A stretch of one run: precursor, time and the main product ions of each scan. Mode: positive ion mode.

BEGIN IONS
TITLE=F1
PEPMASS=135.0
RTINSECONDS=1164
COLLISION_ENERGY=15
65.5 2
73.0 3
102.3 100
102.3 3
119.0 5
120.0 3
END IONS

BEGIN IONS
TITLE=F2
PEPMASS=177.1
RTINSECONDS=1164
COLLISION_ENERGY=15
79.0 100
79.1 16
80.0 29
88.1 8
89.0 8
97.0 8
101.0 14
103.0 66
104.0 8
104.0 13
106.1 11
113.0 30
117.0 6
121.0 16
129.0 7
131.0 14
131.0 16
133.0 11
141.0 11
159.0 19
159.0 18
END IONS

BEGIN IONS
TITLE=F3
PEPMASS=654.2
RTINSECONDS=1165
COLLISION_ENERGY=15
55.0 48
67.3 25
75.2 23
81.4 23
83.1 23
85.7 24
91.2 22
107.2 39
108.9 25
124.5 26
130.0 29
135.0 28
155.1 35
159.0 100
183.3 23
266.1 22
271.0 29
346.8 29
383.4 31
472.5 48
587.8 35
623.7 26
END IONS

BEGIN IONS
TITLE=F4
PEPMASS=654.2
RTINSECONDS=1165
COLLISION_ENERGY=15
73.6 20
84.5 20
135.0 38
138.1 100
159.0 92
160.0 43
177.1 40
226.2 15
228.7 25
244.1 15
260.6 15
292.3 24
338.1 15
347.0 24
391.4 23
434.4 17
509.5 26
519.9 20
582.6 18
589.6 16
616.0 17
651.8 17
END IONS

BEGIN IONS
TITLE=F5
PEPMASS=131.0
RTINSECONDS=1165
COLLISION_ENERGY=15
56.4 72
57.1 89
63.3 100
65.7 79
68.3 61
69.6 69
69.8 67
73.1 52
73.5 73
79.0 45
83.9 96
84.4 65
87.1 46
88.8 57
97.1 47
106.2 82
113.0 43
113.6 87
115.5 62
120.5 88
122.7 60
131.3 75
END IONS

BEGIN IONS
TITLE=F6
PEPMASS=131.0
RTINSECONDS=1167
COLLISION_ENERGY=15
67.6 58
120.0 100
END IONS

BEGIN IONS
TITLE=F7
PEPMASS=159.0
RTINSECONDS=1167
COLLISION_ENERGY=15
55.7 39
56.3 35
58.2 56
65.1 37
75.5 37
81.9 33
89.0 49
89.3 55
89.7 42
92.0 32
94.4 41
99.0 35
99.6 47
105.5 43
105.9 34
116.8 52
122.6 100
124.8 38
131.6 34
139.1 35
139.7 36
156.5 76
END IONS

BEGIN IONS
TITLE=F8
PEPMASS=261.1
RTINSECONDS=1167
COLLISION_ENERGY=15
71.7 25
79.0 100
101.2 17
110.0 29
117.5 73
122.2 20
124.0 15
124.1 20
128.8 25
138.9 16
149.0 65
159.0 16
159.9 16
162.0 39
175.0 32
180.1 24
202.4 18
203.0 17
203.1 18
203.1 22
230.1 23
247.1 47
END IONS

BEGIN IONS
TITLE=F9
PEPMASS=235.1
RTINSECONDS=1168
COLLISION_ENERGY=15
55.6 11
81.0 20
81.8 9
82.1 21
97.1 12
121.9 8
138.9 100
139.9 11
140.9 17
157.0 22
159.0 8
162.1 8
167.1 8
167.9 18
178.0 10
179.5 8
191.1 11
195.0 31
201.0 14
203.8 11
218.4 10
235.1 8
END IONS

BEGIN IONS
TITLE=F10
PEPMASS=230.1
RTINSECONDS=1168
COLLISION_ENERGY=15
73.0 8
79.0 18
83.0 27
85.0 7
103.0 10
109.1 8
116.0 26
117.0 10
131.0 15
135.0 28
135.0 20
141.0 13
158.1 18
159.0 22
180.2 10
185.0 100
185.0 8
196.4 19
216.2 8
END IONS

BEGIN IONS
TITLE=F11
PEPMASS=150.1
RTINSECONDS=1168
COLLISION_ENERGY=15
88.1 70
132.0 59
150.1 100
END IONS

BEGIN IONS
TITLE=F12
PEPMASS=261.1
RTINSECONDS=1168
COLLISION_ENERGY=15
82.1 31
103.0 29
104.9 44
111.0 57
113.0 54
123.0 100
124.0 38
138.9 61
158.0 36
158.0 35
160.0 55
161.0 33
163.0 23
163.0 79
177.8 45
191.0 32
191.0 20
205.0 35
END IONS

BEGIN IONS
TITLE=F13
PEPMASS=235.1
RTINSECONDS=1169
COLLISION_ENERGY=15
54.5 27
83.0 9
105.0 11
120.9 10
124.1 31
135.0 10
137.0 17
138.9 100
139.9 33
140.9 28
146.1 20
149.1 47
157.0 19
157.0 13
159.0 11
167.0 11
176.1 19
178.0 11
182.2 13
185.1 20
197.2 13
219.0 20
END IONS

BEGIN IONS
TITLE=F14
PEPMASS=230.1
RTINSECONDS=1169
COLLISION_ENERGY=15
75.0 41
79.0 66
105.0 79
112.1 46
115.0 61
117.0 45
119.0 63
134.1 24
135.0 79
138.0 39
144.1 68
145.1 79
147.1 74
159.0 100
159.0 42
159.6 22
170.0 58
170.1 33
176.4 25
190.1 58
195.1 46
228.6 36
END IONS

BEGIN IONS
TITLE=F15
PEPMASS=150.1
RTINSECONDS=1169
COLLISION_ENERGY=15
121.1 100
END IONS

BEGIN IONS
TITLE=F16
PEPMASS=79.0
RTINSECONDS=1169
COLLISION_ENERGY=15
52.7 48
53.6 53
54.6 41
54.9 31
58.1 42
58.9 40
59.5 100
59.6 54
59.8 46
61.4 49
61.4 58
62.1 51
70.1 34
72.1 39
72.2 48
73.2 48
74.0 45
74.1 64
75.2 39
75.5 99
76.7 36
78.7 43
END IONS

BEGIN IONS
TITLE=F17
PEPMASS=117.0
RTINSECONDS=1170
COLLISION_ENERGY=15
63.0 100
107.4 73
END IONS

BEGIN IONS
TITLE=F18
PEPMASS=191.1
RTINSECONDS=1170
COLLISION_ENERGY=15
63.0 66
69.0 25
75.5 13
76.9 13
80.8 15
93.0 43
93.1 19
93.3 100
101.0 19
104.0 26
104.9 28
112.1 18
117.0 17
119.0 17
120.0 15
120.8 17
133.0 15
149.0 21
160.7 19
163.8 16
164.1 13
176.0 62
END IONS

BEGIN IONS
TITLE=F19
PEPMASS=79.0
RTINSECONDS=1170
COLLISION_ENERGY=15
57.4 100
END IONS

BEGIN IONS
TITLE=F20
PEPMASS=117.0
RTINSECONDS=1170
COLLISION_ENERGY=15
60.1 100
END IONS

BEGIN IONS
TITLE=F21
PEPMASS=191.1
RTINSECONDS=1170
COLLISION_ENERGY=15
61.2 15
79.0 16
93.0 69
103.2 15
110.3 76
110.3 100
111.2 57
117.0 15
119.0 17
146.1 38
178.1 20
END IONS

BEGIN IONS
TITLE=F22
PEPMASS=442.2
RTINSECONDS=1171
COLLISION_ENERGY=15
67.2 18
70.3 18
77.7 21
86.6 16
107.3 23
109.1 14
113.5 15
128.4 17
128.6 27
135.0 31
151.3 17
159.0 100
177.1 16
201.8 18
211.8 23
293.8 17
307.1 19
307.4 18
316.3 26
327.6 20
348.7 21
409.2 18
END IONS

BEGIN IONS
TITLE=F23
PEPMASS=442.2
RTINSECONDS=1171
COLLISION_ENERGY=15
79.0 16
123.3 18
125.4 21
130.2 26
131.0 22
135.0 38
136.0 20
137.1 20
159.0 100
159.3 17
161.0 25
177.1 23
177.1 21
224.6 24
226.3 78
248.0 29
253.1 56
259.6 22
269.9 64
329.9 33
349.7 20
380.0 20
END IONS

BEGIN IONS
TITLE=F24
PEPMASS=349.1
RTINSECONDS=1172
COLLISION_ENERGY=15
50.9 45
51.4 48
59.0 36
88.9 77
112.5 38
123.0 76
132.1 46
138.9 87
155.7 39
174.9 35
175.0 57
177.0 38
199.8 69
215.1 42
219.0 56
219.0 44
238.6 42
261.1 100
265.1 45
291.4 46
315.9 39
323.6 35
END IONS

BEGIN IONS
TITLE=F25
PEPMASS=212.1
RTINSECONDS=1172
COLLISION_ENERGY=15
53.9 13
62.0 14
79.0 13
81.1 15
91.0 24
96.8 85
97.2 100
103.0 25
112.1 21
114.4 24
116.0 14
119.0 21
126.1 18
126.5 21
135.0 12
158.3 27
167.1 15
183.3 13
193.1 24
195.1 17
195.1 40
212.2 26
END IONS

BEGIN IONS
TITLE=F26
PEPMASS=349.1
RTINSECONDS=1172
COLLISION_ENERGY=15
117.0 32
123.0 20
124.0 25
131.0 23
138.9 70
138.9 27
140.9 21
141.0 35
163.0 42
165.0 33
165.0 38
175.0 25
191.0 25
201.0 51
201.0 100
205.0 32
209.0 23
219.0 97
220.0 25
261.0 23
262.1 23
263.0 56
END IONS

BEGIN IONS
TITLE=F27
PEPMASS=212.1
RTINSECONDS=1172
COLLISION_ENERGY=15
56.3 47
59.2 45
79.0 36
79.0 100
114.1 48
117.0 41
126.1 34
138.9 77
141.0 57
174.1 52
177.1 43
185.1 52
195.1 70
198.1 52
END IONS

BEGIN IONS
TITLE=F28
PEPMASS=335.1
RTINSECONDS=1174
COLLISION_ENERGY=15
79.0 15
117.0 9
123.0 29
138.9 100
139.9 15
141.0 10
157.0 25
159.0 14
163.0 13
165.0 40
190.3 8
191.0 30
195.0 9
201.0 16
202.0 8
203.0 8
205.0 9
219.0 75
221.0 9
261.1 52
262.1 11
310.0 12
END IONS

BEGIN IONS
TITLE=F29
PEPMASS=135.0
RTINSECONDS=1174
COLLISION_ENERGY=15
56.7 100
79.0 32
91.3 68
105.0 26
120.0 45
END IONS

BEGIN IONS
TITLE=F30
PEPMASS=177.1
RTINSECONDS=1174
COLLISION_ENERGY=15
63.0 39
79.0 40
87.0 30
92.0 22
101.0 28
111.0 17
115.0 27
117.0 100
117.0 36
118.0 29
119.0 17
119.0 37
129.0 25
131.0 54
133.3 27
135.0 45
137.6 35
143.0 21
159.0 66
159.0 17
161.0 57
177.1 32
END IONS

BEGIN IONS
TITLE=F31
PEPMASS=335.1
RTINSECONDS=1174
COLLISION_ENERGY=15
79.0 8
98.1 37
123.0 26
138.9 100
139.9 12
140.9 7
141.0 8
157.0 16
159.0 12
163.0 19
165.0 17
175.0 7
181.0 7
191.0 12
195.0 11
201.0 22
203.0 6
217.0 9
219.0 38
220.0 9
261.1 28
262.1 9
END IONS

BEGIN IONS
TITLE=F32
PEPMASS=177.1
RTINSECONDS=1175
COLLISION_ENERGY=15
63.0 50
68.1 10
79.0 54
97.0 54
105.0 11
107.0 8
108.0 10
111.0 25
113.0 70
113.0 25
117.0 26
131.0 23
133.0 22
134.1 9
135.0 3
135.0 21
135.1 12
141.0 18
150.1 10
157.4 10
158.8 14
159.0 100
END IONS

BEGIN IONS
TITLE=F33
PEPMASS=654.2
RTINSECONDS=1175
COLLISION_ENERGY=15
57.0 44
63.3 37
65.2 53
79.1 42
79.7 70
81.0 46
89.5 56
124.5 46
130.1 39
137.4 55
154.9 54
159.0 100
177.1 64
202.1 60
215.4 41
240.2 40
244.2 40
256.1 50
341.6 53
344.7 39
386.4 45
495.4 41
END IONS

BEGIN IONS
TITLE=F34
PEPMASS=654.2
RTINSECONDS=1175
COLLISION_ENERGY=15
81.1 21
89.1 15
159.0 100
177.1 27
178.1 38
188.8 28
218.9 15
271.1 14
292.0 77
308.3 14
363.2 16
433.7 16
453.2 30
471.3 20
489.2 22
542.2 15
562.4 17
597.4 38
603.1 22
626.2 25
654.2 15
654.6 18
END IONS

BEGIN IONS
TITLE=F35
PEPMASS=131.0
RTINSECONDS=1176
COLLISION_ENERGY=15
52.3 56
53.2 74
62.6 52
64.9 96
66.4 53
68.8 68
72.2 82
73.5 51
74.3 53
76.0 66
79.8 59
88.0 52
91.6 61
94.6 89
97.5 51
99.0 52
105.9 100
108.5 62
111.3 51
118.8 62
119.7 61
127.0 53
END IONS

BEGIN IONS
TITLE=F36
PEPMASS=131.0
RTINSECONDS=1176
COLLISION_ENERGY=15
54.7 100
63.3 9
77.4 22
84.1 39
105.0 22
113.0 31
118.6 18
125.9 9
END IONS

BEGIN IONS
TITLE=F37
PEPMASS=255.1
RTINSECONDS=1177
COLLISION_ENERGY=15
65.5 39
74.9 41
77.1 37
78.1 45
83.8 44
117.0 39
122.3 100
126.8 50
135.2 45
137.2 51
138.9 83
150.2 39
159.2 46
180.9 53
206.9 42
212.8 37
213.1 39
215.5 79
225.0 53
238.1 64
242.4 50
252.0 50
END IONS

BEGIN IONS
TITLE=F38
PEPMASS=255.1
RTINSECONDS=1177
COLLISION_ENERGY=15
55.4 64
64.8 71
95.4 28
104.9 25
120.9 99
126.5 41
134.2 42
138.9 48
139.9 55
145.9 23
147.0 38
157.0 60
160.4 37
163.0 24
165.0 38
175.0 43
193.0 59
195.0 28
195.0 100
196.0 74
239.1 32
255.1 36
END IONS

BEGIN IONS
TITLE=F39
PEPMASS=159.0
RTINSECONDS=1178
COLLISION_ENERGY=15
56.1 44
58.9 42
58.9 53
60.8 41
61.1 65
61.4 42
63.0 47
65.5 59
70.9 65
73.3 100
78.3 45
91.6 41
94.2 70
94.8 49
101.3 63
108.9 40
116.2 54
123.9 72
129.6 46
130.2 48
138.2 63
141.7 46
END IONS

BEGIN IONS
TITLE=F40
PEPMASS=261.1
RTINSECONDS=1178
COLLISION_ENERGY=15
52.1 20
53.7 17
73.8 20
80.2 100
80.4 19
82.1 10
97.0 8
123.0 13
132.9 15
133.2 25
138.9 20
162.5 13
189.0 12
197.9 10
203.0 13
204.0 10
207.1 13
229.3 38
233.1 16
234.0 11
235.0 47
235.5 8
END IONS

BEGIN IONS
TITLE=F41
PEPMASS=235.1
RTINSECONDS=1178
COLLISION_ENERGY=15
54.3 14
79.0 100
87.0 17
123.0 13
126.1 47
138.9 55
143.3 16
149.6 19
157.0 52
157.1 83
164.1 18
165.0 16
166.9 13
174.1 22
175.0 13
175.1 30
182.1 19
193.1 49
217.4 13
222.5 20
225.4 43
235.0 16
END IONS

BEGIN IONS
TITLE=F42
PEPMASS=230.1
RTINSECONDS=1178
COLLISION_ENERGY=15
63.0 27
68.9 30
79.0 76
82.0 36
87.0 34
93.0 27
107.2 24
114.3 18
115.0 40
117.0 100
127.1 24
130.0 48
131.0 40
145.1 50
146.2 20
149.0 64
159.0 18
159.0 12
159.0 38
230.1 56
230.1 22
END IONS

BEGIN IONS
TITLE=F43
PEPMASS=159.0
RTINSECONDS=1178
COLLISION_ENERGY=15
63.0 20
75.2 34
79.1 42
85.0 52
111.0 38
113.0 26
113.0 17
115.4 16
117.0 66
118.0 48
118.0 48
129.0 53
131.0 19
135.0 16
144.0 21
159.0 100
END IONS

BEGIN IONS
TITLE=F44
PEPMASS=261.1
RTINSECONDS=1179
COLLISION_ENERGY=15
94.1 59
97.1 39
104.9 44
107.0 41
119.1 55
120.9 62
123.0 100
125.1 30
130.0 38
131.1 74
134.0 39
134.0 50
137.1 42
139.2 35
143.1 44
159.0 39
161.0 52
162.6 30
184.5 59
187.1 30
219.0 65
233.5 36
END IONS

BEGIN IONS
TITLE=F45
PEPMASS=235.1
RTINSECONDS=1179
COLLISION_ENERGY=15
70.9 10
79.0 20
96.2 24
113.1 28
127.0 37
138.9 12
138.9 57
139.9 16
148.0 13
150.0 29
157.8 16
160.1 18
165.0 25
166.0 15
166.3 11
166.5 27
175.0 20
192.1 33
195.0 40
204.1 15
215.0 17
235.1 100
END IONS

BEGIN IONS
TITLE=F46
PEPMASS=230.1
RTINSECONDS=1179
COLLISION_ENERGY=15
56.1 82
62.6 100
87.0 33
89.0 37
99.0 45
103.0 47
120.1 29
129.0 59
131.1 35
136.0 88
136.1 53
139.1 35
154.0 29
159.0 98
END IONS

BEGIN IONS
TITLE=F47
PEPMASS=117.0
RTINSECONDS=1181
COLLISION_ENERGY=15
63.0 100
END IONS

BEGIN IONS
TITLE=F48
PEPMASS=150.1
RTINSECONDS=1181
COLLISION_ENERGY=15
70.1 74
114.1 81
122.1 61
123.5 100
124.1 70
150.1 87
END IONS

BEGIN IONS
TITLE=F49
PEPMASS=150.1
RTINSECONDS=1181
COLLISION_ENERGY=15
124.1 67
132.1 100
134.1 38
END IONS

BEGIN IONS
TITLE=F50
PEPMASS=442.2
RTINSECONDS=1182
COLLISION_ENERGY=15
70.0 27
76.0 20
77.9 22
78.7 18
94.6 16
96.2 15
122.5 28
139.0 16
159.0 100
213.8 15
223.2 15
251.4 15
273.8 27
275.6 18
280.1 15
286.2 16
308.4 20
339.0 16
355.4 16
377.0 18
399.5 15
439.1 15
END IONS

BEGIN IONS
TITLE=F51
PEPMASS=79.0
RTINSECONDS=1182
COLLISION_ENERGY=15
53.9 100
57.0 38
57.9 90
57.9 12
60.2 48
66.5 26
66.5 72
END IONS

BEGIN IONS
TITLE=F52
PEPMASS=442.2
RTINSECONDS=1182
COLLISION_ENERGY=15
79.0 7
80.5 7
113.0 6
117.0 8
159.0 100
167.9 7
168.8 7
178.1 7
189.3 10
213.4 9
237.9 8
241.4 6
261.1 10
261.7 6
264.8 13
317.0 7
317.5 11
356.7 11
358.6 7
358.8 6
362.9 13
434.3 7
END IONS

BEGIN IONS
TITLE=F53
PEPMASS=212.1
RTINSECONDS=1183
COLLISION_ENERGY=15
58.2 39
66.3 42
70.4 39
72.7 55
73.4 100
82.7 47
88.1 41
92.0 41
95.9 42
96.4 64
97.1 56
130.8 45
133.2 51
140.5 47
142.1 47
146.7 42
156.3 40
164.3 45
176.1 43
186.8 88
188.6 52
209.0 63
END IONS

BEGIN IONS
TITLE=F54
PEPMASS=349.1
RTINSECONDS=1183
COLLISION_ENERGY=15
70.7 75
80.1 24
123.0 88
129.0 27
138.9 56
141.1 71
153.0 38
163.0 31
164.0 26
165.0 100
170.0 35
175.0 35
187.0 26
189.0 44
198.0 31
201.0 42
201.0 33
219.0 37
220.0 29
251.0 25
261.1 65
262.1 62
END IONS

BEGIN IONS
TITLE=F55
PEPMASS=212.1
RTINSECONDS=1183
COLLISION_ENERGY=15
65.5 25
79.0 100
105.0 75
129.0 25
133.0 56
147.0 30
176.1 42
END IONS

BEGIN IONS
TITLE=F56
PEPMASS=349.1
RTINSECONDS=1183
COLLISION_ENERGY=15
79.1 21
81.1 14
107.0 21
123.0 48
138.9 100
140.9 17
140.9 15
155.0 22
157.0 17
163.0 24
165.0 23
166.9 14
183.0 13
185.1 16
189.0 19
191.0 38
200.1 18
217.0 14
219.0 79
261.0 21
261.1 29
262.1 27
END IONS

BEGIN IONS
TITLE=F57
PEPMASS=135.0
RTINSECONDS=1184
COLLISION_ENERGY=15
51.8 20
56.5 34
59.4 26
63.0 30
79.0 19
81.0 21
86.8 100
111.2 27
122.2 15
124.2 45
END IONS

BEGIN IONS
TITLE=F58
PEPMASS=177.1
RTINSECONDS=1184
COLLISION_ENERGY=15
50.9 19
63.0 58
79.0 100
80.0 31
85.0 16
87.0 33
101.0 18
105.0 33
106.2 19
107.0 21
111.0 19
115.8 20
117.0 64
119.0 21
125.8 31
133.0 34
134.1 17
138.9 27
158.0 19
159.0 68
160.0 25
164.0 29
END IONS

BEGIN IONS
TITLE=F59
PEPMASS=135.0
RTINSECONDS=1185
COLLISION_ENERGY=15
54.0 11
56.7 47
63.1 33
71.6 100
72.0 13
79.0 62
105.0 30
END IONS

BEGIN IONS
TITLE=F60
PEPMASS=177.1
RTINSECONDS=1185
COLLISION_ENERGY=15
61.0 25
77.0 24
79.0 82
81.1 21
87.0 45
89.0 40
101.0 22
103.0 22
111.0 23
113.0 31
115.0 42
119.0 49
120.1 21
121.0 31
123.1 47
129.0 18
132.1 22
135.0 100
141.0 66
159.0 44
161.0 22
164.0 26
END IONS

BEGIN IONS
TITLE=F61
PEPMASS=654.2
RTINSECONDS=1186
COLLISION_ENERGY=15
54.0 26
54.9 23
106.4 28
121.1 25
159.0 41
177.1 76
178.8 23
223.3 33
294.4 22
346.8 24
359.3 100
405.8 23
412.9 33
415.8 33
444.6 38
472.7 31
481.0 28
504.0 23
545.9 26
547.6 23
555.6 23
589.8 23
END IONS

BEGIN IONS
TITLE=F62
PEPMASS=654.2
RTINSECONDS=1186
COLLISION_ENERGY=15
52.8 51
72.1 20
159.0 100
177.1 33
177.3 16
178.1 25
239.4 19
243.4 39
261.1 16
302.1 15
310.3 17
317.1 20
339.3 36
472.7 19
503.7 24
598.6 31
600.5 20
612.4 14
619.3 18
629.4 17
637.4 15
639.5 19
END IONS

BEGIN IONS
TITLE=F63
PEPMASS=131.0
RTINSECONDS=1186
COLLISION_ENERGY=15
51.5 52
52.5 50
52.9 35
53.5 40
57.8 41
61.1 36
69.5 100
71.3 53
73.2 50
74.6 40
79.5 84
82.4 49
82.5 48
84.1 50
94.8 64
95.1 41
95.4 42
100.9 47
102.6 53
103.7 41
118.7 82
131.1 42
END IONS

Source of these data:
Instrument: Waters SYNAPT G2-S
